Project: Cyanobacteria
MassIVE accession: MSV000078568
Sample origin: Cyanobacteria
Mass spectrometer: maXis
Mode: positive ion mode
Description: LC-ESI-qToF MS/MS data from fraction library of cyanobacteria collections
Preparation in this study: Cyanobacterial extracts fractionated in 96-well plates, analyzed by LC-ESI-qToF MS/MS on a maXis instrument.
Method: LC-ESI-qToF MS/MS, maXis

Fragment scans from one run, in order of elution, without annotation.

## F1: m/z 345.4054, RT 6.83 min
strong (>30%): 159.113 299.204 343.226
medium (5-30%): 117.071 145.096 203.177 207.871 233.220 253.100 297.214

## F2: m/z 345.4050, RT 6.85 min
strong (>30%): 343.225
medium (5-30%): 93.066 190.124 190.189 217.195 267.100 309.235 322.140 332.129 343.136

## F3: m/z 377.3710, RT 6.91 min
strong (>30%): 309.204
medium (5-30%): 309.274 310.207 375.248
weak (<5%): 133.092 309.134

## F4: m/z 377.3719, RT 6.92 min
strong (>30%): 309.205
medium (5-30%): 242.046 310.209 375.254
weak (<5%): 222.168 239.086 267.221 267.260 347.228 362.314

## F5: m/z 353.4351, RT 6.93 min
strong (>30%): 310.209
medium (5-30%): 180.112 300.188 309.205 311.213 313.796 323.170 324.713 335.200 351.243

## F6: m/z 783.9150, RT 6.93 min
strong (>30%): 309.203 310.206
medium (5-30%): 233.114 311.218 345.241 346.254 446.096 495.330 547.322 781.524

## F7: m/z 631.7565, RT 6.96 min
strong (>30%): 345.241
medium (5-30%): 309.204 310.202 346.242

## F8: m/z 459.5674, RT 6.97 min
strong (>30%): 133.099 135.121 174.039 187.149 269.199 283.204 311.235 399.289 439.270 457.294

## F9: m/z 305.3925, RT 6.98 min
strong (>30%): 111.116 199.169
medium (5-30%): 109.102 149.019 200.172 257.145 264.985 271.214 285.691 296.087

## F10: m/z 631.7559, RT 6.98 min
strong (>30%): 345.242 346.243
medium (5-30%): 95.088 173.085 309.209 310.207 347.250 348.251 349.182 589.233

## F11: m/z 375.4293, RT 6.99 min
strong (>30%): 309.205
medium (5-30%): 107.089 149.905 188.919 224.973 245.239 298.967 310.205 324.183 373.217

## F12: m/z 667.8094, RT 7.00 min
strong (>30%): 345.241
medium (5-30%): 241.054 331.214 346.243 349.178 350.183 395.267 401.095 464.868 599.390

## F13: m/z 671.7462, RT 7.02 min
strong (>30%): 345.240 346.246 349.175
medium (5-30%): 107.083 179.107 349.259 350.180 351.198 568.905 669.399

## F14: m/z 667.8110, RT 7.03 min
strong (>30%): 345.241 346.242
medium (5-30%): 173.079 211.111 212.953 290.255 319.226 349.173 565.356 665.407

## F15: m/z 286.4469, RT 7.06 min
strong (>30%): 111.115 156.106 173.137 178.163 178.995 189.083 220.933 284.331
medium (5-30%): 239.247 282.180

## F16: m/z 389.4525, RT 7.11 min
strong (>30%): 221.080 309.202
medium (5-30%): 110.056 145.101 273.255 310.210 386.295 387.102 387.246 387.310

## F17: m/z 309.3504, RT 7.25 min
strong (>30%): 111.119 215.107 230.878 230.959 265.105 268.113 277.173 288.701 293.250 293.283

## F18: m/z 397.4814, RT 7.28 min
strong (>30%): 113.019 141.051 142.062 159.061 159.121 161.135 183.061 282.148 379.284 380.290

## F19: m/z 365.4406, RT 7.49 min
strong (>30%): 137.063 149.022 157.095 165.089 187.141 194.134 263.203 347.258 348.264 355.670

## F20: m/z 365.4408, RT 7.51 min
strong (>30%): 137.061 172.978 277.175 347.260
medium (5-30%): 108.982 117.073 193.082 197.134 251.123 304.934

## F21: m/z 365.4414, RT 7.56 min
strong (>30%): 305.250 347.258
medium (5-30%): 145.099 160.059 226.954 283.235 348.263 363.166 363.178 363.244

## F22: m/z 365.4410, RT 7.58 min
strong (>30%): 347.256
medium (5-30%): 151.075 165.091 193.099 207.139 221.196 279.873 289.179 305.249 348.256

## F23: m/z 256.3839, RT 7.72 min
strong (>30%): 77.029 102.091 166.953 186.187 195.137 200.202 212.134 213.931 227.131 240.130

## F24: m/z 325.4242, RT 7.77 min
strong (>30%): 129.969 161.128 165.160 260.160 271.277 285.164 286.309 291.217 294.939 323.220

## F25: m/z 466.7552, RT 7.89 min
strong (>30%): 214.253 222.070 343.219 432.280 446.366 464.308 464.345
medium (5-30%): 214.085 227.205 295.099

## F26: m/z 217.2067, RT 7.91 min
strong (>30%): 107.083 149.020 151.941 153.052 163.116 169.013 175.151 177.877 183.129 187.108

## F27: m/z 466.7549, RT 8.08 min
strong (>30%): 201.116 237.069 242.280 249.914 275.168 282.199 331.226 407.253 427.267 442.187

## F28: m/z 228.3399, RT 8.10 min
strong (>30%): 145.001 145.925 185.097 186.958 190.059 193.135 203.132 204.968 205.093 210.222

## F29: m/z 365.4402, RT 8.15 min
strong (>30%): 97.068 158.964 165.169 212.061 228.073 286.143 319.264 347.256 348.259 353.794

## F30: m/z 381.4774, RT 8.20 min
strong (>30%): 79.033 208.096 210.090 293.280 293.875 304.266 350.181 367.330 369.242 379.281

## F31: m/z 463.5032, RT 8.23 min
strong (>30%): 105.072 167.141 227.092 260.945 269.129 327.943 380.956 416.220 417.259 444.333

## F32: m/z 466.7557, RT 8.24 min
strong (>30%): 147.047 194.215 210.116 239.123 259.869 397.769 400.799 426.289 426.317 449.324

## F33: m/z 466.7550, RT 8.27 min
strong (>30%): 151.038 342.155 363.279 401.224 406.683 428.196 429.336 447.150 464.295 465.226

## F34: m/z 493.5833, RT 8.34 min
strong (>30%): 156.043 188.032 244.158 280.904 322.201 390.246 391.243 393.266 424.791 436.334

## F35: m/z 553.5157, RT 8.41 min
strong (>30%): 299.194 301.080 301.857 327.219 419.173 419.207 490.135 550.377 551.263 551.362

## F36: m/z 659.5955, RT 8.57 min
strong (>30%): 339.286 340.290
medium (5-30%): 233.164 341.294 342.290 345.269 356.257 380.102 536.370
weak (<5%): 343.294

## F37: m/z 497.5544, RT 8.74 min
strong (>30%): 226.950 494.565 495.571
medium (5-30%): 113.931 158.967 253.106 371.256 374.455 430.916 463.828

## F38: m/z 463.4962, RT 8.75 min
strong (>30%): 119.098 129.989 177.110 303.879 307.155 317.261 381.161 407.798 428.315 461.367

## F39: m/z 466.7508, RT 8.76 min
strong (>30%): 157.067 214.254 236.137 236.973 247.250 329.850 373.355 450.351 463.782 464.297

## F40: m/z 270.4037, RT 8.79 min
strong (>30%): 109.101 117.928 135.008 144.962 176.975 215.151 218.141 240.178 240.909

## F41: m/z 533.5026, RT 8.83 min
strong (>30%): 515.243 516.246
medium (5-30%): 471.193 486.204 487.242 500.222 501.227 505.264 506.258 517.252

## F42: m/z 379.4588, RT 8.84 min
strong (>30%): 107.961 130.997 187.153 237.110 243.950 313.203 334.014 343.321 377.290 377.335

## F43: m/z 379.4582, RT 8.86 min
strong (>30%): 125.117 157.094 279.211 295.196 307.067 313.210 315.201 331.221 340.060 340.210

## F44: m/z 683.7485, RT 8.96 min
strong (>30%): 353.303
medium (5-30%): 97.065 106.948 226.958 351.341 354.305 401.765 414.878 599.356 679.500

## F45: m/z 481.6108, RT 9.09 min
strong (>30%): 225.142 253.177 309.249 370.268 379.282 461.352 463.377
medium (5-30%): 169.083 338.275 368.291

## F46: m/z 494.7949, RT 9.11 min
strong (>30%): 220.929 226.949 451.317 452.322
medium (5-30%): 123.117 233.198 242.300 362.716 408.299 445.370

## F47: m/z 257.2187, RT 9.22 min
strong (>30%): 71.888 95.081 149.009 189.063 191.008 195.141 208.135 221.142 238.254 242.988

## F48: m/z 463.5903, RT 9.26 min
strong (>30%): 149.033 151.071 177.094 179.080 214.256 242.302 385.777 404.370 434.833 445.374

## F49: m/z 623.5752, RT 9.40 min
strong (>30%): 545.254 546.258 573.251 574.247 605.274
medium (5-30%): 477.222 485.239 486.218 503.252 606.265

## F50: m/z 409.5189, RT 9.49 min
strong (>30%): 105.091 107.963 149.024 164.170 235.084 279.730 341.125 352.287 357.192 375.226

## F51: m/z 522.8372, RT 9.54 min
strong (>30%): 178.123 216.921 251.092 265.103 270.313 337.078 390.994 442.305 488.320 521.282

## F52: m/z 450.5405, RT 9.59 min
strong (>30%): 147.115 151.072 158.966 206.996 371.159 382.304 393.939 422.421 432.323 448.276

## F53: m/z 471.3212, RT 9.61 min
strong (>30%): 116.050 172.115 428.351 468.539 469.287
medium (5-30%): 173.113 265.963 268.025 336.931 469.379

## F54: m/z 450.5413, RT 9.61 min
strong (>30%): 128.905 143.088 175.112 226.946 249.141 274.212 381.301 404.156 405.333 431.372

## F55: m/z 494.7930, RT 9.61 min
strong (>30%): 149.059 158.963 180.089 220.937 226.952 282.995 294.940 362.928 452.334 453.345

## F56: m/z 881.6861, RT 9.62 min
strong (>30%): 471.105 472.107 473.103
medium (5-30%): 128.140 172.114 226.951 450.327 451.333 474.105 475.103

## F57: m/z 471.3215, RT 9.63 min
strong (>30%): 172.114 173.117 174.111 397.159 428.347 429.352 468.536 469.294 469.385 469.543

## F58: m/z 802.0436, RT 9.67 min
strong (>30%): 401.340 402.346
medium (5-30%): 130.050 158.965 190.174 365.321 383.326 402.397 403.345 799.429

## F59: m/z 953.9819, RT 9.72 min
strong (>30%): 163.109 563.228 619.288 620.287 675.355 729.289 785.372
medium (5-30%): 149.060 415.179 786.340

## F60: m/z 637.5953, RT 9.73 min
strong (>30%): 515.234 559.270 560.277 561.280 587.259 588.270 619.285
medium (5-30%): 226.949 549.287 620.294

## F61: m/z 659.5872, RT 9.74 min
strong (>30%): 283.266 334.315 537.222 588.258 599.263 600.271 615.305 627.259 641.277 657.367

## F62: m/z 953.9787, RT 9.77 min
strong (>30%): 563.226 564.235 619.288 675.351 729.286 731.405 785.357
medium (5-30%): 163.108 732.411 841.404

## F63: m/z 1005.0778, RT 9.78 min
strong (>30%): 659.283 660.286
medium (5-30%): 661.288

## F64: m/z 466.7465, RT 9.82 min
strong (>30%): 226.948 242.283 293.163 300.054 355.017 425.166 462.688 463.775 464.215 464.303

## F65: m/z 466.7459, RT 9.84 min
strong (>30%): 155.077 197.977 213.048 242.286 243.283 265.962 316.099 463.275 463.781 464.317

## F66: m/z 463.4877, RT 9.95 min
strong (>30%): 124.916 201.080 242.279 379.182 393.222 395.059 397.316 399.277 444.386 461.201

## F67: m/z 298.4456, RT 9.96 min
strong (>30%): 107.047 124.126 159.969 168.802 240.135 240.233 248.989 258.775 274.177 296.148

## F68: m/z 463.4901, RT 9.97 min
strong (>30%): 155.177 214.148 233.132 394.182 418.227 422.968 442.954 460.348 460.805 461.319

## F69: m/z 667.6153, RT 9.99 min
strong (>30%): 422.239 465.223 503.249 549.284 550.294 566.290 567.299 593.258 634.881 649.293

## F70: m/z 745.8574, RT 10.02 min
strong (>30%): 226.952 743.504
medium (5-30%): 187.079 193.061 265.957 355.164 540.903 591.025 593.892 598.361

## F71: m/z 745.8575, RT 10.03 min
strong (>30%): 226.953 743.427 743.502
medium (5-30%): 263.156 305.206 365.152 365.243 472.904 677.475 743.021

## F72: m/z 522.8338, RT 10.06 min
strong (>30%): 157.051 207.169 270.314 271.321 299.363 465.738 520.367 520.432 520.578 521.261

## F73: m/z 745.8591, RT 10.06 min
strong (>30%): 158.971 165.085 200.951 226.956 242.933 289.288 362.935 603.338 613.393 743.513

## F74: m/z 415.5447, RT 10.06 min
strong (>30%): 149.135 169.103 190.132 248.898 261.262 262.259 271.208 397.351 413.223 413.335

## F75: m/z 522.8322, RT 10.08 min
strong (>30%): 163.148 176.023 185.895 257.161 308.065 318.272 320.861 434.955 480.511 521.320

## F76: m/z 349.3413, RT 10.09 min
strong (>30%): 111.073 129.048 129.979 213.017 264.869 347.167 347.223 347.256

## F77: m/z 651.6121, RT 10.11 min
strong (>30%): 559.272 560.274
medium (5-30%): 158.967 226.947 549.298 578.291 587.261 588.262 633.310 634.300

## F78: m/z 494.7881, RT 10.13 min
strong (>30%): 158.961 171.056 190.867 226.950 245.065 362.928 395.229 463.267 492.337 492.545

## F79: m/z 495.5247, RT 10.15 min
strong (>30%): 158.960 226.952 492.552
medium (5-30%): 118.932 238.943 242.286 356.929 362.933 398.090 453.783

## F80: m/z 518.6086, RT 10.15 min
strong (>30%): 305.131 361.190 473.318 474.319
medium (5-30%): 226.948 249.067 251.075 362.195 417.248 516.344

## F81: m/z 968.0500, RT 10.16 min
strong (>30%): 494.565 495.300 496.302
medium (5-30%): 226.952 363.935 495.571 496.575 497.307 522.586 838.840

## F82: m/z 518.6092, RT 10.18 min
strong (>30%): 305.129 361.187 451.369 473.314
medium (5-30%): 216.919 226.950 249.069 417.252 474.330 516.305

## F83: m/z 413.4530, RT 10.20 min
strong (>30%): 109.099 110.102 119.082 153.170 273.189 301.135 327.130 353.305 411.349 411.471

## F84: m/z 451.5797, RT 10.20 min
strong (>30%): 169.122 226.071 283.253 317.891 381.291 413.261 414.264 449.187 449.241 449.298

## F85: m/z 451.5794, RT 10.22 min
strong (>30%): 141.123 193.158 371.157 379.186 379.325 385.176 413.266 413.342 449.198 449.287

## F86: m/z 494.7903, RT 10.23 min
strong (>30%): 158.963 226.950 492.260 492.541
medium (5-30%): 195.132 242.277 271.000 415.123 491.403 492.295

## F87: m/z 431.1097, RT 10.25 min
strong (>30%): 109.101 226.952 429.318
medium (5-30%): 127.113 227.961 254.209 311.295 394.380 428.238 429.362

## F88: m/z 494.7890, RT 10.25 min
strong (>30%): 226.952 242.296 357.173 430.910 467.887 492.268 492.412
medium (5-30%): 158.963 275.791 361.896

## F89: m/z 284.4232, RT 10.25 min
strong (>30%): 119.065 134.998 199.121 237.242 262.072 265.180 266.292 267.296 268.315 282.185

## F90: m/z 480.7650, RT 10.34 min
strong (>30%): 111.006 141.128 227.129 228.235 228.279 243.252 256.261 411.237 441.295 478.285

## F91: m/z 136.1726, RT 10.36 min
strong (>30%): 107.072 120.082 121.087
medium (5-30%): 95.069 108.078 115.933 116.964 133.959 134.098

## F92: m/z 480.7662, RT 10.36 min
strong (>30%): 207.882 256.263 257.259 284.780 326.330 343.131 376.259 409.222 441.297 478.773

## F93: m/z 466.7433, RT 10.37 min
strong (>30%): 129.989 141.054 144.997 363.173 388.255 419.305 427.289 463.778 464.244 464.296

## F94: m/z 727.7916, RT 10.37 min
strong (>30%): 226.948 313.273 337.110 411.394 412.359 416.186 472.127 498.910 539.513 592.807

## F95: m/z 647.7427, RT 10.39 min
strong (>30%): 313.083 313.275 335.183 336.183 391.203 471.116 645.493
medium (5-30%): 182.888 325.282 371.179

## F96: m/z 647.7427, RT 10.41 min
strong (>30%): 200.951 335.182 336.184 362.922 391.209 392.205 489.834 645.390 645.437 645.495

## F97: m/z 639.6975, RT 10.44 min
strong (>30%): 177.112 184.109 226.945 283.265 287.139 300.963 363.936 526.812 569.309 637.283

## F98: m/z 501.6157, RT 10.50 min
strong (>30%): 226.952
medium (5-30%): 158.962 207.774 214.114 362.929 388.852 433.207 437.241 458.949 499.379

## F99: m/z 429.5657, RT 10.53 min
strong (>30%): 226.953 427.284
medium (5-30%): 133.096 138.131 147.114 149.096 158.964 229.171 313.292 411.349

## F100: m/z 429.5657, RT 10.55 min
strong (>30%): 226.951
medium (5-30%): 131.085 133.103 145.101 175.115 199.151 201.159 231.084 311.294 427.282

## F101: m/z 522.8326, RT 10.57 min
strong (>30%): 266.988 284.335 320.861 388.848 467.767 480.510 481.507 490.811 520.573 521.308

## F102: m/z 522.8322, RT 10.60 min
strong (>30%): 129.983 184.894 270.312 320.866 442.296 480.516 505.325 520.574 521.253 521.319

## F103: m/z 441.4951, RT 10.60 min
strong (>30%): 157.066 306.925 321.086 324.292 371.166 405.716 438.243 439.164 439.237 439.331

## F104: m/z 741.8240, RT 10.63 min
strong (>30%): 135.006 200.951 226.952 265.955 332.821 373.283 392.300 469.930 566.901 674.934

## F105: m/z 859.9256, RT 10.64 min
strong (>30%): 441.298 442.297
medium (5-30%): 158.964 226.954 362.933 404.904 443.304 461.057 522.589 524.599

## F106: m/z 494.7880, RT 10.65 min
strong (>30%): 158.961 226.952 227.132 228.133 353.262 362.927 455.122
medium (5-30%): 270.311 369.197 492.541

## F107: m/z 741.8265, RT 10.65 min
strong (>30%): 158.966 200.963 226.954 311.937 391.206 391.234 431.925 441.301 603.339 738.479

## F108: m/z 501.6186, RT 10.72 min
strong (>30%): 226.951
medium (5-30%): 158.966 227.950 294.937 320.860 362.928 388.849 437.238 441.302 499.349

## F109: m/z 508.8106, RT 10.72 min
strong (>30%): 441.293 442.302
medium (5-30%): 144.102 254.292 306.899 371.158 417.226 439.151 469.407 507.205

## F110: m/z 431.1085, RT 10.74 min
strong (>30%): 226.950
medium (5-30%): 130.906 158.965 159.039 227.951 294.937 311.295 415.246 428.238 429.319

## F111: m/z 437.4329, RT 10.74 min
strong (>30%): 171.009 173.074 229.999 235.133 300.972 321.040 321.143 372.169 372.948 407.060

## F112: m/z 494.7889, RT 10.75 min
strong (>30%): 226.952 227.131 353.269 492.547
medium (5-30%): 210.117 294.941 303.179 362.916 427.341 430.908

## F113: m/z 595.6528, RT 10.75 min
strong (>30%): 111.004 170.091 171.059 217.096 388.857 390.855 405.284 443.297 525.283 548.269

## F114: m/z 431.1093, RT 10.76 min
strong (>30%): 226.952
medium (5-30%): 90.973 158.963 227.951 228.952 267.257 365.188 415.261 428.262 429.316

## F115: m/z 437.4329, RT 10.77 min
strong (>30%): 135.007 150.132 222.995 225.250 226.985 283.254 286.111 320.860 371.175 435.074

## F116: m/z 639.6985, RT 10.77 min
strong (>30%): 226.965 227.957 228.952 265.964 283.261 407.870 482.274 637.019 637.396 637.455

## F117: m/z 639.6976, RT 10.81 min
strong (>30%): 135.109 158.963 226.948 243.180 283.263 505.803 637.337 637.403 637.979 638.079

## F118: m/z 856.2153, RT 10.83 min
strong (>30%): 441.297
medium (5-30%): 226.953 442.298
weak (<5%): 719.860
